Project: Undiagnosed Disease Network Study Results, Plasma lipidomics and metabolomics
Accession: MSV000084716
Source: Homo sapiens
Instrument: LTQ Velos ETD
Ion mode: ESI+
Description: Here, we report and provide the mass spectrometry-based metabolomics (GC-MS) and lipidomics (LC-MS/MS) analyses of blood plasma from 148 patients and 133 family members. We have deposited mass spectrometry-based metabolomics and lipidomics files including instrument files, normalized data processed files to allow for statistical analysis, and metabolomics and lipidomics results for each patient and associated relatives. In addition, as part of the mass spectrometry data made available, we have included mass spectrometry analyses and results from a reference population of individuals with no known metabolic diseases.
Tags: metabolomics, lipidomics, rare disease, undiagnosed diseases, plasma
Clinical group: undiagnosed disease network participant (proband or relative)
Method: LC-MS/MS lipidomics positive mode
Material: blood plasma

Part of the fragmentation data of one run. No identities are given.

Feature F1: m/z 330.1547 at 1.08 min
# Product m/z	int
144.8728	7
186.1325	17
207.1262	100
258.1468	7
268.2200	33
269.2541	19
270.2199	11
271.2967	12
272.1740	15
302.8439	14
311.1190	6
312.2268	12
313.1786	17
320.8855	15

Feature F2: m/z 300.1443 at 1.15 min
# Product m/z	int
113.0981	9
138.0705	8
159.0819	6
209.7578	9
216.1899	8
223.1032	11
240.2255	7
241.7634	12
243.0974	9
254.2182	15
259.0184	9
265.2509	13
282.2117	100
283.2008	87

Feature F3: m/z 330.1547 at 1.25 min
# Product m/z	int
73.0798	7
145.1183	10
185.9474	34
207.0127	100
254.0627	6
258.0939	8
268.2209	32
269.2022	15
270.0617	10
272.1924	9
302.7455	22
312.0417	20
313.1576	22
320.7814	16

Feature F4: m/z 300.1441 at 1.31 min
# Product m/z	int
153.1649	15
167.9809	10
223.1882	10
232.2346	12
237.1721	13
240.1795	22
242.1956	19
243.0901	9
254.2078	27
259.1294	17
260.2644	17
269.0799	11
282.2422	100
283.2384	90

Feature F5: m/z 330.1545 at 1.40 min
# Product m/z	int
145.1203	7
186.0092	33
188.1186	5
207.0651	100
252.1408	6
254.1447	6
257.9285	7
268.2632	27
270.2080	7
272.1641	16
284.3322	5
302.9114	25
312.2292	18
313.1217	15

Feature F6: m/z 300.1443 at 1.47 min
# Product m/z	int
131.0760	11
156.1604	9
168.1087	16
168.9371	21
196.1834	27
218.9382	14
240.0864	20
241.1087	11
256.3061	23
258.0464	12
259.7177	21
265.2268	12
282.1838	83
283.2160	100

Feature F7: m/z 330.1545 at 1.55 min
# Product m/z	int
165.2002	7
185.9409	25
207.0880	100
258.1534	7
268.2238	41
269.3105	18
270.1648	11
272.2147	12
289.9054	6
302.8425	17
311.3073	7
312.2884	7
313.1659	20
320.8454	9

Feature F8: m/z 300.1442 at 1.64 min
# Product m/z	int
106.0514	8
158.1619	7
168.0341	25
196.1630	7
199.0928	12
215.2101	9
240.1438	8
241.2777	10
254.2108	14
258.8144	27
265.0939	8
273.0474	7
282.2289	52
283.1320	100

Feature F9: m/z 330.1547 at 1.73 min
# Product m/z	int
122.8587	5
145.0550	8
164.9356	6
186.0896	23
205.8564	5
207.0972	100
253.1807	5
258.1387	5
268.2762	38
271.2287	8
272.3179	10
303.0011	19
313.1750	18
320.9611	11

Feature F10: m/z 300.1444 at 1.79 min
# Product m/z	int
168.0334	61
177.9920	12
186.0843	18
193.1162	9
202.1270	12
203.1760	15
212.1450	12
223.1492	9
232.1314	10
240.0631	23
241.0065	23
243.2489	12
265.2226	16
283.3266	100

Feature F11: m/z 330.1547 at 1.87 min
# Product m/z	int
145.0969	13
186.0801	30
207.0725	100
268.2657	41
269.2690	11
270.3146	8
271.2373	9
272.1588	21
295.1980	10
302.8331	37
311.1707	6
312.2430	15
313.1984	16
320.9693	8

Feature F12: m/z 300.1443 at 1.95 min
# Product m/z	int
106.0295	10
140.9720	8
168.0083	8
215.0104	7
216.0898	6
241.1007	10
257.9951	10
258.8845	7
265.1290	11
269.0896	7
272.1349	12
273.0133	10
282.1915	64
283.1398	100

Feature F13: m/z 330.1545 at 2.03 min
# Product m/z	int
124.0150	5
144.9775	7
185.9650	22
207.1194	100
257.9145	5
268.2499	36
269.2364	11
270.1161	11
288.1612	6
302.9170	27
312.3663	8
313.1948	12
320.9163	8

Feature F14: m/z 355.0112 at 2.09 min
# Product m/z	int
247.0395	11
293.0390	38
294.9302	48
308.9689	100
311.0335	13
336.9285	50
338.1259	7

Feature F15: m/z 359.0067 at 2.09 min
# Product m/z	int
242.8236	6
247.0623	14
268.9687	7
295.8639	12
297.0063	47
298.0428	23
298.9570	57
300.1463	4
312.0488	25
312.9763	100
315.1863	16
339.0410	8
340.0521	19
340.9836	59

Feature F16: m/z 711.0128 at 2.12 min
# Product m/z	int
355.0118	100
356.0152	10
357.0085	92
711.0134	17

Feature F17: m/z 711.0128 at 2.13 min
# Product m/z	int
264.9448	13
355.0953	75
356.0945	20
357.0147	100
358.0644	11
611.4656	7
652.6410	7
664.4208	10
665.1229	27
666.0421	7
666.9774	7
692.1649	13
693.1718	26
694.1361	8

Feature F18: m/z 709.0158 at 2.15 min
# Product m/z	int
292.9603	8
354.9185	100
355.9579	10
356.9723	5
416.7726	5
608.0748	12
609.0571	16
662.9589	23
664.0895	7
664.9504	28
676.0395	9
677.1145	12
690.8909	22
692.0150	13

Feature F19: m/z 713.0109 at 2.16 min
# Product m/z	int
355.0116	100
356.0151	9
357.0083	81
358.0104	18
359.0074	87
713.0112	68

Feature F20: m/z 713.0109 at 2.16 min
# Product m/z	int
354.8990	100
355.9783	23
357.0036	98
358.1256	16
358.9705	75
537.2789	17
542.8536	17
654.1500	19
666.1026	19
666.9325	50
667.9641	17
669.0240	16
695.0444	39
696.0131	29

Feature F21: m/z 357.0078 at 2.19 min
# Product m/z	int
97.0878	11
241.0367	40
247.1095	15
283.2257	12
295.0216	82
296.3015	11
297.0639	60
310.0914	14
311.1639	81
312.0880	17
313.1319	26
338.2202	17
339.1757	100
340.0558	28

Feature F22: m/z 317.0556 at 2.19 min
# Product m/z	int
131.1682	4
271.1408	88
275.1603	4
288.9713	36
289.9751	6
299.1356	100
317.0596	4

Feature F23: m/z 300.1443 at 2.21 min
# Product m/z	int
114.1506	8
168.1372	9
184.2013	8
193.9070	8
198.1314	12
228.2202	10
240.2657	11
242.1610	14
254.1226	20
256.1166	29
265.1154	14
269.2708	7
282.3128	100
283.2241	39

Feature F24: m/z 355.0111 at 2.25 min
# Product m/z	int
125.0396	10
237.2198	10
238.9600	13
247.1377	16
267.1244	10
293.0449	71
294.3420	9
295.0474	91
308.9618	100
310.1252	32
311.0554	71
319.0813	13
327.2422	8
337.1341	83

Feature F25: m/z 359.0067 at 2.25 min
# Product m/z	int
242.9719	7
297.0269	20
298.1451	7
299.0842	61
301.2159	8
313.0056	36
314.0128	19
315.1098	12
323.2874	7
327.1298	10
339.0664	9
340.1440	20
341.2047	100
342.1635	13

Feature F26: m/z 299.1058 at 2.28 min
# Product m/z	int
169.0644	20
179.0670	21
199.0606	42
209.9170	20
221.1791	17
227.1259	42
239.1314	16
241.1349	29
253.0162	49
255.0241	89
263.1655	31
267.1008	37
271.2354	66
281.1276	100

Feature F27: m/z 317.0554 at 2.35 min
# Product m/z	int
162.0836	9
167.1325	10
255.2455	10
256.2724	30
259.2516	19
270.2527	11
271.0742	44
271.9691	6
285.1177	10
289.0597	24
298.1859	12
299.0645	100
300.1730	17
309.1828	6

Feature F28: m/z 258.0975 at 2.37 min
# Product m/z	int
104.0468	100
112.0009	5
117.0587	14
211.2171	11
212.2280	5
213.1537	4
240.2937	22
241.2203	9

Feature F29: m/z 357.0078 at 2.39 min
# Product m/z	int
132.9586	8
265.3262	7
283.0914	8
295.0825	18
296.1495	15
296.9422	37
310.9950	34
313.1791	13
314.1585	6
315.0900	19
325.0850	11
338.1734	27
339.0665	100
340.0937	35

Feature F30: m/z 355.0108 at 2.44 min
# Product m/z	int
229.1235	19
231.1297	8
232.1332	8
255.1729	10
293.0816	17
295.0576	35
297.1854	8
309.0216	49
311.0695	10
323.1620	19
336.2795	15
337.2106	100
338.1711	9
346.6685	9

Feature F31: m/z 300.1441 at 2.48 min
# Product m/z	int
81.1006	16
118.0840	5
168.0983	7
218.1869	5
237.0293	5
239.1591	6
239.9167	9
241.0464	5
245.0678	6
255.1478	11
265.2170	4
272.1231	6
282.0179	13
283.1490	100

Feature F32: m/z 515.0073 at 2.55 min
# Product m/z	int
104.9922	33
186.9954	100
268.9987	48

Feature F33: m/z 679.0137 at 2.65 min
# Product m/z	int
104.9921	11
186.9955	47
268.9986	100

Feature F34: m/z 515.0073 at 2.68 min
# Product m/z	int
104.9921	34
186.9953	100
268.9986	50

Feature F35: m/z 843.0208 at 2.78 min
# Product m/z	int
432.9708	4
514.9030	52
596.9574	13
677.3265	4
678.8945	100
760.2747	12
760.9808	44

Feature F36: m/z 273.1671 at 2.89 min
# Product m/z	int
127.1404	7
161.1318	13
191.1820	8
198.0667	16
201.1283	10
205.1931	20
209.1389	9
213.0426	7
227.1514	14
231.1946	9
237.2292	9
241.0224	7
255.2572	100
256.1487	9

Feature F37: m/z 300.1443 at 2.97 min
# Product m/z	int
168.0282	4
211.2477	5
212.0583	5
241.0402	14
254.3165	6
259.0796	21
277.2893	5
282.1694	15
283.1243	100

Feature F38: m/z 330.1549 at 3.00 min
# Product m/z	int
145.1049	12
185.9831	33
207.0464	100
268.1341	46
269.2297	9
270.1917	12
271.0677	8
297.1526	9
298.1267	16
302.7787	24
311.2132	12
312.1992	28
313.1351	16
320.7530	16

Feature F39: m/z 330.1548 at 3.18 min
# Product m/z	int
145.0709	11
186.2026	29
207.1098	100
258.1855	9
268.3072	30
270.1301	14
271.1937	10
272.3113	14
297.1872	12
298.2774	37
302.9261	12
312.3891	15
313.2578	19
320.9253	9

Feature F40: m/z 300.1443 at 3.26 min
# Product m/z	int
86.0459	25
123.0880	25
168.1175	10
184.0927	6
200.0314	6
240.0713	8
241.0587	8
254.1378	12
255.0989	13
256.0076	6
258.2636	11
259.1064	31
282.0556	35
283.0394	100

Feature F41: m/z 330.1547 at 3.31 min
# Product m/z	int
186.0774	19
207.0959	100
256.0940	6
258.1149	10
268.1901	27
269.2010	14
270.1604	40
271.1794	8
298.1407	16
302.8547	14
311.3357	11
312.2461	24
313.1688	18
320.8598	11

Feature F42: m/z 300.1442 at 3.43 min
# Product m/z	int
111.0807	8
173.9962	7
191.1740	9
211.2487	9
240.1940	13
242.0703	11
254.2069	10
258.2373	8
259.0782	14
263.9754	8
277.2461	14
281.0217	11
282.2694	100
283.1313	95

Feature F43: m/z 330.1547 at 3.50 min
# Product m/z	int
145.0511	7
165.0460	8
169.1814	8
185.9818	26
207.0758	100
268.1963	40
269.2914	15
270.1326	11
271.1764	10
272.1190	12
302.7844	23
311.3673	9
312.1770	14
313.1362	27

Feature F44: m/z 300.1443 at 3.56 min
# Product m/z	int
127.1174	12
147.0574	18
196.0465	11
214.2681	11
217.1989	16
222.0854	10
240.2808	16
244.0991	10
254.2717	12
256.1083	10
258.0753	10
258.9467	16
282.1835	100
283.0549	76

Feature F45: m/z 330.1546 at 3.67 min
# Product m/z	int
124.0778	6
186.0083	28
207.0325	100
245.0423	6
254.1663	10
268.2297	21
269.1583	17
270.2327	8
271.1746	26
295.2726	8
302.9671	9
311.3761	10
312.3896	21
313.2678	16

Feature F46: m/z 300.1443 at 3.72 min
# Product m/z	int
97.1209	8
155.9701	10
162.1672	6
169.1171	6
240.2484	15
241.1629	14
242.0502	10
254.1602	10
255.8905	9
258.1927	18
264.7496	19
277.3357	6
282.1989	80
283.0966	100

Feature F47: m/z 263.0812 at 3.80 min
# Product m/z	int
104.9214	6
127.0887	7
136.9950	7
147.1799	7
163.1579	10
179.0369	8
189.0629	9
202.9445	7
203.8635	7
205.1629	19
206.9378	8
221.9006	14
239.9484	8
245.0944	100

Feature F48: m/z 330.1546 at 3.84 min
# Product m/z	int
124.0977	5
186.1228	22
207.0731	100
251.2199	7
252.0508	8
252.9882	12
253.9253	20
268.2026	27
269.2444	13
271.2219	11
272.2819	6
302.8259	10
312.2249	12
313.1140	13

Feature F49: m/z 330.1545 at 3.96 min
# Product m/z	int
145.0448	7
186.0169	29
187.1540	5
207.0741	100
239.1085	4
254.1308	6
268.2126	24
272.1677	11
289.1026	5
302.9191	7
313.1810	32
320.8665	5

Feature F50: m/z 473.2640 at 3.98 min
# Product m/z	int
253.1538	7
357.2806	8
358.2199	9
361.0932	9
413.1774	8
414.3541	9
415.1319	24
419.3493	10
429.1123	9
431.8158	19
437.3163	48
441.1999	7
455.1474	100
456.2828	13

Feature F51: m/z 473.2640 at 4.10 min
# Product m/z	int
123.1018	14
341.2855	13
343.1722	11
357.2392	16
413.1372	20
415.0223	25
427.6633	11
428.9433	13
432.0473	23
437.1435	42
446.0796	14
455.2589	100
456.2347	19
464.2734	18

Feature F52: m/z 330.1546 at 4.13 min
# Product m/z	int
124.1140	5
185.9727	20
206.9874	100
255.7233	6
257.0511	11
268.2018	32
269.1181	14
269.7828	7
270.9223	7
272.0293	10
295.1232	6
311.1963	7
312.1501	15
313.1320	46

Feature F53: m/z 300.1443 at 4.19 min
# Product m/z	int
116.0000	5
168.0023	10
216.8872	11
223.2491	6
240.0028	10
240.9385	6
254.0506	17
255.0702	4
256.0363	5
258.2200	12
258.9574	13
265.2078	14
282.1420	58
283.1819	100

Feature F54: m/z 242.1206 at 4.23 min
# Product m/z	int
128.0801	6
130.1354	14
138.0207	5
163.9849	11
182.1598	100
183.0830	7
184.1523	9
196.1024	27
197.9815	9
200.8235	80
206.1141	6
218.9237	13
224.1374	78
225.0065	19

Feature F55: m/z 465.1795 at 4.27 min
# Product m/z	int
331.1196	4
387.1419	63
408.2623	5
409.1019	49
433.1084	100

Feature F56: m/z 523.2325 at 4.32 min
# Product m/z	int
141.0419	12
210.9642	7
223.0354	6
227.1401	7
251.2284	6
385.3082	6
397.0964	5
459.2614	5
462.9100	17
465.1200	100
488.1039	6
495.9406	5
504.5690	15
505.3297	29

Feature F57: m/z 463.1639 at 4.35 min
# Product m/z	int
275.0080	14
351.0394	18
407.1021	100
463.1646	35

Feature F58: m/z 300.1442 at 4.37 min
# Product m/z	int
115.0685	18
168.0678	18
176.2200	10
193.1862	34
212.0706	10
214.1996	12
234.2267	17
237.0443	14
239.9997	20
254.2622	45
258.0453	11
265.1218	11
281.8437	100
283.0731	88

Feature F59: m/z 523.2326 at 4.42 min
# Product m/z	int
437.9694	6
463.0724	11
464.1337	7
465.1613	100
487.3769	8
504.9961	15

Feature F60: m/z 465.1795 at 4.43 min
# Product m/z	int
331.1284	5
387.1457	61
408.1312	7
409.0883	32
433.1195	100
